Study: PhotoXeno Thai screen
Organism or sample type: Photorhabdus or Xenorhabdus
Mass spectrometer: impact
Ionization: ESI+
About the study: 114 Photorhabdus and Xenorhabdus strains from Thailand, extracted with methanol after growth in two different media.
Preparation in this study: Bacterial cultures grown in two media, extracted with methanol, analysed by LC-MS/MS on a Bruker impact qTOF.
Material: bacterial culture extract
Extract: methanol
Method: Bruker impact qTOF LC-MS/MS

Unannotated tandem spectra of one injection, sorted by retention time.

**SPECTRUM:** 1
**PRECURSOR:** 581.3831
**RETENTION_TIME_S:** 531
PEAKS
143.118 4287, 171.113 3774, 268.166 1171
284.199 2354, 286.176 2268, 524.844 1356
525.340 1411, 567.388 2333, 567.890 1541
581.385 10000

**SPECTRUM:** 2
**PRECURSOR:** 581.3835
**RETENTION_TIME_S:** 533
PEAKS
143.117 2605, 171.112 3384, 284.197 2820
286.175 1952, 510.845 1037, 524.842 2323
525.341 1299, 567.388 1704, 567.889 1129
581.384 10000

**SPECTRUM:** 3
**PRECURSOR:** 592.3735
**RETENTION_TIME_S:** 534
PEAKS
143.117 10000, 157.134 822, 171.113 4861
172.115 714, 199.181 714, 284.196 2351
507.324 2395, 507.823 801, 556.858 1332
592.373 2620

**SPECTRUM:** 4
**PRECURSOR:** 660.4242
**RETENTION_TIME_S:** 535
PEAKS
140.107 2563, 168.102 9419, 215.139 3359
239.139 10000, 240.142 1731, 286.176 2847
310.213 2632, 338.207 6260, 357.213 1919
451.292 2988

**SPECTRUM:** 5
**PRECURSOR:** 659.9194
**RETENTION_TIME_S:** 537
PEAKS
168.102 5020, 215.139 3240, 239.139 8389
240.139 1959, 286.175 3708, 310.213 4163
338.207 10000, 357.213 2622, 451.291 4226
452.292 1919

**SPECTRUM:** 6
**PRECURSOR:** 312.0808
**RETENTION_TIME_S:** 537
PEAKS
103.057 1488, 136.973 10000, 144.120 1603
154.984 1947, 156.887 2328, 157.088 2749
167.060 2100, 184.099 3474, 209.104 1718
253.118 1794

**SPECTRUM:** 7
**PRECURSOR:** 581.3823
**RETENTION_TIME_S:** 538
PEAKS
143.116 3557, 171.113 1768, 284.197 3982
286.175 3535, 323.145 3535, 357.208 1790
397.279 1477, 567.890 2080, 568.390 1969
581.383 10000

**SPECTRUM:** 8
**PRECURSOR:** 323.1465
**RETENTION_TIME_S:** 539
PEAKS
115.053 379, 129.101 365, 130.063 351
131.001 608, 134.976 572, 149.130 386
151.006 358, 152.946 1066, 170.954 465
323.147 10000

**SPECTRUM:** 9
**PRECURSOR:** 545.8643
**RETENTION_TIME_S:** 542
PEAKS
131.117 4766, 143.081 1624, 185.165 2499
213.160 1841, 286.175 1631, 475.328 1897
489.320 2197, 531.866 2932, 532.373 1890
545.865 10000

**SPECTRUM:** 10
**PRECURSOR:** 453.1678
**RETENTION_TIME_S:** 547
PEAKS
129.101 1345, 144.080 1964, 175.108 1273
197.038 1273, 230.966 1309, 321.122 1345
342.124 1382, 375.254 5273, 434.231 1455
453.167 10000

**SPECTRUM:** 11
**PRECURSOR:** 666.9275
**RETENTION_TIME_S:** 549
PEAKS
168.102 4644, 215.139 1830, 239.139 9746
286.176 3445, 310.212 3701, 338.207 10000
339.211 1963, 357.214 2266, 451.292 5713
564.374 1790

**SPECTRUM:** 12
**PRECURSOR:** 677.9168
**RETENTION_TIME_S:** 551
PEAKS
140.106 3323, 168.102 9287, 169.105 1838
215.139 2332, 239.139 10000, 286.174 1289
310.211 2634, 338.208 5649, 437.193 2634
451.290 1740

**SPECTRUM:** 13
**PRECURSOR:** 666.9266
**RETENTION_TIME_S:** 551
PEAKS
168.102 4868, 215.138 1884, 239.139 8403
286.176 3599, 310.212 3293, 338.207 10000
339.208 2057, 357.213 2089, 451.291 5151
564.375 1941

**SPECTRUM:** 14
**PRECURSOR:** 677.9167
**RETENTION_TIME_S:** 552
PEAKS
168.102 6519, 215.139 2712, 239.139 9463
261.139 2651, 286.177 3848, 310.212 3901
338.206 10000, 437.193 2798, 451.290 5098
677.917 4753

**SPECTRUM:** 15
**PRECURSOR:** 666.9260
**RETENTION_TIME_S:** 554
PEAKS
168.102 5181, 215.139 2500, 239.139 9844
286.176 4043, 310.212 3608, 338.207 10000
339.209 2065, 357.213 2529, 451.291 5669
564.377 1663

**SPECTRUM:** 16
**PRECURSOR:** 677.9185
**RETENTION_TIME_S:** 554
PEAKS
119.085 2108, 135.080 1089, 140.106 1825
168.101 4751, 239.139 4929, 261.138 10000
262.142 1721, 310.213 1323, 338.206 2507
451.289 1099

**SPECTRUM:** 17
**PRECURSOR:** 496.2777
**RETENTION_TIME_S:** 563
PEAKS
135.079 652, 226.180 665, 270.207 563
312.152 818, 379.230 1010, 425.239 1982
426.245 665, 437.194 1240, 494.267 1432
496.278 10000

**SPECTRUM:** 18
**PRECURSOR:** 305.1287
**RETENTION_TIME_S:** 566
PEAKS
105.068 2734, 115.055 1025, 117.069 3047
136.973 2140, 143.061 4531, 144.047 1278
154.063 1010, 169.076 6313, 170.083 1055
305.129 10000

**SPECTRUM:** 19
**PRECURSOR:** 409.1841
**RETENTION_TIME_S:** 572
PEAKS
195.063 1382, 209.078 158, 223.093 178
237.110 1117, 281.099 1296, 282.103 148
309.130 252, 323.146 2122, 324.150 357
409.182 10000

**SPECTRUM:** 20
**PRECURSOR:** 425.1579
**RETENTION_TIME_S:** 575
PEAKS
129.100 2000, 195.065 1907, 251.124 1953
254.249 1372, 285.242 8374, 286.248 1116
295.110 1326, 323.145 1047, 423.196 1791
425.158 10000

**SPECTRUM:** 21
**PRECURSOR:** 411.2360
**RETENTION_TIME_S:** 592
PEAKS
119.084 5522, 133.065 660, 155.068 1222
265.139 1313, 279.158 1765, 283.152 4170
284.156 967, 331.193 608, 409.180 529
411.234 10000

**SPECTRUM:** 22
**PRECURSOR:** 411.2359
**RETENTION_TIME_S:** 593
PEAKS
119.085 1234, 133.063 524, 155.066 726
169.083 830, 265.141 1343, 279.154 847
283.151 5566, 284.155 1209, 297.167 540
411.236 10000

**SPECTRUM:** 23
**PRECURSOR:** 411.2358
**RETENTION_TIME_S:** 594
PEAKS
119.084 536, 137.056 344, 155.041 665
169.082 967, 265.142 1284, 279.156 1079
283.152 5063, 284.152 771, 297.168 1294
411.234 10000

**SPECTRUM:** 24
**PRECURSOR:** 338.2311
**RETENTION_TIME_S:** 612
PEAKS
101.948 4148, 105.069 3352, 109.099 3579
120.080 3240, 133.061 8862, 134.957 3806
185.169 2783, 228.238 2329, 235.080 2556
338.231 10000

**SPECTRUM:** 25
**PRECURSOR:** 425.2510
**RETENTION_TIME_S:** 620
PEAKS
169.083 1043, 195.063 1014, 251.125 1036
279.158 2294, 281.099 1010, 297.167 5771
298.170 890, 337.164 1459, 423.199 8735
425.250 10000

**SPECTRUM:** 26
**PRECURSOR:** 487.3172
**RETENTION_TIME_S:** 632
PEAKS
133.059 775, 153.127 753, 238.217 927
306.204 2883, 307.208 747, 373.281 2720
374.283 785, 419.287 10000, 420.289 2067
440.348 948

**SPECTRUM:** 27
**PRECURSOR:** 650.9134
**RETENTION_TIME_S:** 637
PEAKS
140.106 1787, 168.102 6909, 239.139 10000
240.143 1311, 286.176 776, 310.212 3774
338.207 7251, 339.210 2085, 451.293 2307
650.915 2198

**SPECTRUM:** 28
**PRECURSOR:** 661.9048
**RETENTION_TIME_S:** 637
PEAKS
140.106 2399, 168.101 7070, 239.139 10000
240.142 1091, 310.211 4226, 338.206 6646
339.209 2050, 451.288 2983, 452.294 1167
661.908 3103

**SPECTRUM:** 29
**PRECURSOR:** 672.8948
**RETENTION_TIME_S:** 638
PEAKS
140.106 2094, 168.102 1571, 239.138 1812
338.208 912, 538.328 732, 669.417 745
669.892 2954, 670.392 2174, 670.891 732
672.898 10000

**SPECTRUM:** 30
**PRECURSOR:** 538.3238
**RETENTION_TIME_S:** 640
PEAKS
154.083 260, 294.150 188, 312.156 854
313.161 209, 379.236 292, 401.239 273
425.241 2257, 426.243 546, 439.256 525
538.325 10000

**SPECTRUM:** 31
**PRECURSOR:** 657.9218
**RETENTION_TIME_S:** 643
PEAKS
140.107 2412, 168.102 6489, 239.139 10000
240.141 1136, 310.213 3750, 338.207 8638
339.210 1801, 451.291 2610, 504.340 1261
657.922 1985

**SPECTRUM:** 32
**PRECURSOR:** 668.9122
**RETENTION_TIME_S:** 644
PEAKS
140.107 3162, 168.102 7051, 211.143 1058
239.139 10000, 240.141 1203, 310.211 4021
338.206 7441, 339.209 2167, 451.291 2734
668.910 2903

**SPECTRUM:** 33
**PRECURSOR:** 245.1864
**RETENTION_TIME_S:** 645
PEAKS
98.056 2015, 103.053 2286, 105.069 7285
106.072 4458, 108.959 1666, 119.082 1899
120.080 10000, 154.073 4922, 172.110 1473
199.085 1395

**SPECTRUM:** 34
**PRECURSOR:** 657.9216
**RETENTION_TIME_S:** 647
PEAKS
140.107 2622, 168.102 7163, 239.139 10000
240.142 1638, 286.176 809, 310.212 4468
338.207 9478, 339.209 2590, 451.291 3584
657.924 2749

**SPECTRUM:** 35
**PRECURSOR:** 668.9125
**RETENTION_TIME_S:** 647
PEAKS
140.106 3691, 168.102 7412, 169.104 1387
239.140 10000, 240.143 1403, 310.211 4922
338.207 8862, 339.210 1630, 451.289 2441
668.909 4087

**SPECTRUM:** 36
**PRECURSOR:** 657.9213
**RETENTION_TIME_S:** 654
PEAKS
140.106 2499, 168.102 6323, 239.139 10000
240.142 1436, 286.176 776, 310.212 3521
338.207 7876, 339.210 1487, 451.291 2430
657.923 2241

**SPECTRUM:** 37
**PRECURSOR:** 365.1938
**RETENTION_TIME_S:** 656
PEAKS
129.100 1060, 138.997 508, 149.132 537
190.045 508, 205.974 508, 237.110 944
251.123 580, 253.111 580, 265.142 856
365.193 10000

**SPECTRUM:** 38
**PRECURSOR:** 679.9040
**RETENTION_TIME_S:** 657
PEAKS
168.102 244, 239.139 240, 338.208 198
504.343 123, 630.370 167, 676.896 2693
677.398 2114, 677.901 1110, 678.398 331
679.904 10000

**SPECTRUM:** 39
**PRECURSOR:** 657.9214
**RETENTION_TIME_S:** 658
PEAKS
140.106 2703, 168.102 6538, 239.139 10000
240.142 1317, 310.212 3660, 338.207 8188
339.210 1738, 451.291 2817, 452.293 893
657.923 2878

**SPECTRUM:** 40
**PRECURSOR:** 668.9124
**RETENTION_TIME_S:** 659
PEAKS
140.106 3064, 168.102 6079, 239.139 10000
240.141 914, 310.212 3823, 338.207 8955
339.211 1721, 451.292 2061, 549.848 785
668.911 3789

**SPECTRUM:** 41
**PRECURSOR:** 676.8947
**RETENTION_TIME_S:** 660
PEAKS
166.085 515, 168.104 869, 175.035 376
239.138 1251, 504.341 445, 520.321 522
627.381 501, 630.371 626, 630.876 869
676.896 10000

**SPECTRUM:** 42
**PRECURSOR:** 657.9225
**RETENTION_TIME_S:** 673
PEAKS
140.107 2379, 168.102 6772, 239.138 10000
310.212 3450, 338.207 8853, 339.208 1394
451.292 2200, 518.354 3459, 519.359 1387
657.923 1650

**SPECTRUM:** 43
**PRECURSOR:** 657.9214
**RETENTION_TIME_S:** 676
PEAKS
140.106 2573, 168.102 6631, 239.139 10000
240.142 1538, 310.213 4106, 338.207 9126
339.209 1719, 451.292 2494, 518.356 1444
657.924 2791

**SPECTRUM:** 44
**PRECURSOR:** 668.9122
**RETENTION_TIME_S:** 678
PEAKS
140.106 3333, 168.102 6162, 239.139 10000
310.213 3152, 338.206 7881, 339.209 1703
451.289 2166, 518.356 2676, 519.360 1292
668.912 2739

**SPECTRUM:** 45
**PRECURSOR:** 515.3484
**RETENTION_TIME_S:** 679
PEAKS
154.083 947, 306.205 1115, 320.219 3162
321.222 558, 387.297 1713, 419.287 4819
420.291 1566, 433.303 10000, 434.306 2610
468.379 516

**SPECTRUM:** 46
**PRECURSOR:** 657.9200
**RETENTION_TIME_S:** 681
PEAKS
140.105 2656, 168.102 4539, 239.139 10000
240.141 1688, 310.212 4189, 338.207 8452
339.212 1503, 451.289 3408, 518.356 1146
657.921 3494

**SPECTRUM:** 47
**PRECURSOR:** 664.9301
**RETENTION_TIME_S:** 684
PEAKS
140.106 3098, 168.102 9004, 182.118 6089
239.139 10000, 253.155 7090, 310.212 3872
338.207 8950, 352.222 4678, 451.290 2634
664.929 3413

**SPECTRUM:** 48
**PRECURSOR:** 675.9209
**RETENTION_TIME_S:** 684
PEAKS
140.107 2876, 168.102 7188, 182.118 4792
239.139 8486, 253.154 5928, 310.211 4355
338.208 7134, 352.222 5200, 379.208 10000
675.920 5908

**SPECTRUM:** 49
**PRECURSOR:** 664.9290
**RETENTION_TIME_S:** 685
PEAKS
140.106 2942, 168.102 7290, 182.118 3723
239.139 10000, 253.155 4946, 310.212 3899
338.207 9756, 352.222 4060, 451.291 2803
664.932 4224

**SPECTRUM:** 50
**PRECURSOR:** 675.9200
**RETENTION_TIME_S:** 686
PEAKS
140.106 3040, 168.102 5879, 182.117 1932
239.139 10000, 253.153 2690, 310.212 3828
338.207 7378, 379.208 4045, 451.291 2065
675.923 3386

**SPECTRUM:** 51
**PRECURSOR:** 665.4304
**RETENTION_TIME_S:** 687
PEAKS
140.106 2642, 168.102 6221, 182.117 2189
239.139 10000, 253.154 2458, 310.212 4670
338.207 9263, 339.208 2151, 451.290 3147
665.432 3206

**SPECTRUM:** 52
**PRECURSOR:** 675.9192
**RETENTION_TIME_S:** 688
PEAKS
140.107 3286, 168.102 9790, 169.106 1229
182.117 1664, 239.139 10000, 240.140 1514
253.154 1704, 310.212 2905, 338.207 3740
379.207 2627

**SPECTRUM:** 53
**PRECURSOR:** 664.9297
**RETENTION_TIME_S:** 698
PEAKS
140.106 2465, 168.102 5967, 239.138 10000
240.141 1293, 286.176 914, 310.212 3716
338.207 8140, 339.210 1686, 451.291 2537
664.930 2463

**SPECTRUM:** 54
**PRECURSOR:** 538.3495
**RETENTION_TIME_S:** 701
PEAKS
238.217 627, 245.186 363, 266.212 443
421.293 412, 533.375 410, 534.378 10000
535.380 3018, 536.378 294, 538.350 2700

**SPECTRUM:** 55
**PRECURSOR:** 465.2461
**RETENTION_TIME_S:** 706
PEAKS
209.078 646, 237.110 747, 251.124 985
279.157 519, 311.293 290, 337.161 1678
365.194 653, 368.352 513, 379.208 445
465.245 10000

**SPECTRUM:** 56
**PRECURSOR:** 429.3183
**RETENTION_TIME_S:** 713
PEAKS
98.981 602, 122.111 740, 129.101 809
147.117 757, 162.056 930, 176.038 637
182.019 602, 371.167 671, 427.293 740
429.318 10000

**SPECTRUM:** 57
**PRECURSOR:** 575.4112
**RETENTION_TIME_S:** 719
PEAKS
120.081 64, 133.084 62, 154.082 58
286.219 83, 354.202 245, 421.281 81
467.286 587, 530.394 60, 575.412 10000

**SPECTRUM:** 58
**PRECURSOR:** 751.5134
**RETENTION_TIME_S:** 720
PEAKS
124.078 282, 133.087 406, 372.337 392
503.821 282, 546.390 1335, 547.382 440
577.516 330, 580.374 660, 712.495 296
751.514 10000

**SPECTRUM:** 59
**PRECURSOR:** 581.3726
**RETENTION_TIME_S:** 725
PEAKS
147.120 1144, 245.187 880, 252.232 1349
466.800 909, 467.290 2141, 470.832 997
577.418 10000, 578.422 2288, 579.534 939
581.371 3989

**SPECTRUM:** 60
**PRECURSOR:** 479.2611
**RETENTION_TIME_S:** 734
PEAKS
133.085 315, 223.094 503, 237.109 1477
265.141 863, 279.156 402, 351.177 1573
352.181 362, 365.193 697, 393.224 414
479.261 10000

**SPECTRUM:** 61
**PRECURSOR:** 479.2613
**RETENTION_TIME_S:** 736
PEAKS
223.093 504, 237.109 851, 265.140 712
279.156 339, 351.177 1500, 352.181 291
365.193 614, 366.195 121, 393.224 360
479.260 10000

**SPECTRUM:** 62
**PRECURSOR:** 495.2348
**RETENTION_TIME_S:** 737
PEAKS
107.965 180, 158.963 391, 175.034 136
180.896 132, 222.956 140, 256.225 128
301.136 136, 318.143 152, 377.233 124
495.235 10000

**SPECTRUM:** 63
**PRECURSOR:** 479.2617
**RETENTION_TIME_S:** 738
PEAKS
223.093 409, 237.109 806, 265.140 562
279.156 254, 351.178 1504, 352.179 256
365.193 587, 366.197 114, 393.223 272
479.261 10000

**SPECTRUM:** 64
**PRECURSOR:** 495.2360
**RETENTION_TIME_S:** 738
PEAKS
158.964 394, 175.033 332, 185.129 298
191.073 186, 193.025 169, 367.152 236
370.054 169, 470.517 225, 492.353 169
495.235 10000

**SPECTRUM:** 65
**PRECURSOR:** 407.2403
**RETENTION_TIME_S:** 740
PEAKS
99.093 67, 132.986 84, 151.071 161
175.033 88, 279.156 1082, 280.159 183
297.167 80, 309.693 67, 405.288 470
407.240 10000

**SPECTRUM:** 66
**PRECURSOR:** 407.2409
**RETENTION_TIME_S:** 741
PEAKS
129.089 52, 151.073 130, 279.156 1072
280.158 119, 405.289 166, 407.240 10000

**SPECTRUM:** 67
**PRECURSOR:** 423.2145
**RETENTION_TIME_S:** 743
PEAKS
95.084 597, 101.004 567, 149.023 1593
167.105 1011, 175.036 858, 177.128 689
195.130 674, 218.077 582, 315.121 797
423.214 10000

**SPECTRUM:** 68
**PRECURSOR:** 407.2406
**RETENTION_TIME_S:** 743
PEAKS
151.072 172, 279.157 1016, 280.158 101
407.240 10000

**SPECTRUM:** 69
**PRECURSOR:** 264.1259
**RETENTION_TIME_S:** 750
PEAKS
98.984 1904, 105.069 1941, 127.053 1648
128.061 3296, 129.069 1428, 156.079 1648
183.092 10000, 184.096 4724, 261.136 2234
262.145 1941

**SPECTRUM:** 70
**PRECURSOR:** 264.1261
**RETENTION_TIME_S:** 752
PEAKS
106.088 992, 126.978 1072, 138.982 938
139.009 965, 155.071 1260, 164.941 911
183.090 10000, 234.112 1126, 261.138 6489
262.139 2279

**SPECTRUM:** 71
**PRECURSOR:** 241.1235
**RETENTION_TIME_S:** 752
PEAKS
98.058 832, 103.053 906, 105.069 10000
106.072 924, 120.078 850, 122.096 1904
146.928 814, 162.976 739, 197.127 684
228.099 869

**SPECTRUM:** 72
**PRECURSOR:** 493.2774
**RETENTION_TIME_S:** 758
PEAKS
151.073 272, 175.032 186, 237.110 1459
238.111 305, 279.156 1515, 280.162 201
365.193 2822, 366.197 365, 407.240 594
493.277 10000

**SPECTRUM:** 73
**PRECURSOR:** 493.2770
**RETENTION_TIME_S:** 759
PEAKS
151.073 135, 237.109 1409, 238.114 151
279.156 1192, 280.159 169, 365.193 2273
366.197 284, 407.241 396, 408.245 71
493.276 10000

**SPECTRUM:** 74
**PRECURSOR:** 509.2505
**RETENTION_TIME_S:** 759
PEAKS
121.059 82, 133.085 124, 154.158 117
171.975 86, 175.033 276, 182.082 105
226.954 92, 239.097 92, 306.900 105
509.251 10000

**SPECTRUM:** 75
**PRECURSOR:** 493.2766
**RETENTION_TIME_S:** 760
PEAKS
151.072 125, 237.109 1106, 238.112 131
279.156 947, 280.160 126, 365.193 2014
366.197 355, 407.239 312, 408.242 73
493.276 10000

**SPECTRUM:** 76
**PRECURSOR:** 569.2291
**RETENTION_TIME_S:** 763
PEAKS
109.024 223, 133.084 256, 158.966 327
175.034 327, 184.890 242, 301.133 199
324.799 175, 565.272 209, 566.264 190
569.229 10000

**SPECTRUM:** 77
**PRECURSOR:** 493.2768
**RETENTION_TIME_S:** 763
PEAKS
237.109 956, 238.113 122, 251.127 184
265.141 207, 279.156 871, 280.160 150
365.192 2051, 366.195 404, 407.240 210
493.277 10000

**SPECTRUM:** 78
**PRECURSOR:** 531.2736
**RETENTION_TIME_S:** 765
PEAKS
111.043 204, 119.085 10000, 120.088 1058
133.063 1123, 263.128 396

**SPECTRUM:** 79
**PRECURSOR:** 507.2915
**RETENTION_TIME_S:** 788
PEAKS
128.106 288, 175.033 274, 251.125 742
265.141 1339, 266.146 285, 279.156 403
379.208 1768, 380.213 285, 393.224 1349
507.293 10000

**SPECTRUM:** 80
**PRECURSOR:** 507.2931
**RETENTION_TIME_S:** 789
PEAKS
128.106 204, 156.101 339, 251.126 429
265.141 1454, 279.156 422, 379.208 1302
380.211 310, 393.225 1046, 394.229 172
507.292 10000

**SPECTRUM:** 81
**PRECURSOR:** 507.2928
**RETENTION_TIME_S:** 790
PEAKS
128.106 339, 151.071 165, 156.103 181
251.125 525, 265.140 1125, 279.156 296
379.208 1487, 380.213 310, 393.225 1169
507.292 10000

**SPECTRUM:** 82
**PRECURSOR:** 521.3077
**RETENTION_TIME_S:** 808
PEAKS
151.073 196, 175.033 208, 265.140 1282
279.156 1382, 280.160 174, 393.224 1803
394.227 376, 407.242 691, 408.242 262
521.308 10000

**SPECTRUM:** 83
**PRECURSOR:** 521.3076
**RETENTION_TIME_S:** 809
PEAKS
151.072 181, 265.141 1439, 266.144 195
279.156 1261, 280.160 246, 393.224 2056
394.228 414, 407.241 371, 408.241 115
521.307 10000

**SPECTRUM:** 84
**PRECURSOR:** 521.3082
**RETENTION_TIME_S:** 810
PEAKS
151.073 174, 175.032 153, 265.141 922
266.144 129, 279.156 1112, 393.225 1490
394.229 281, 407.240 473, 408.243 95
521.308 10000

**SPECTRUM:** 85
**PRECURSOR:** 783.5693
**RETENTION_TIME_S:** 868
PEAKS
301.141 364, 393.297 10000, 394.300 2246
395.303 266, 413.265 5625, 414.269 1274

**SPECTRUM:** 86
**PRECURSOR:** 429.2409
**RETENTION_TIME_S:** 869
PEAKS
95.082 908, 158.964 10000, 175.033 830
226.951 3572, 301.151 792, 393.298 946
426.322 753, 427.207 984, 427.304 753
427.334 1120
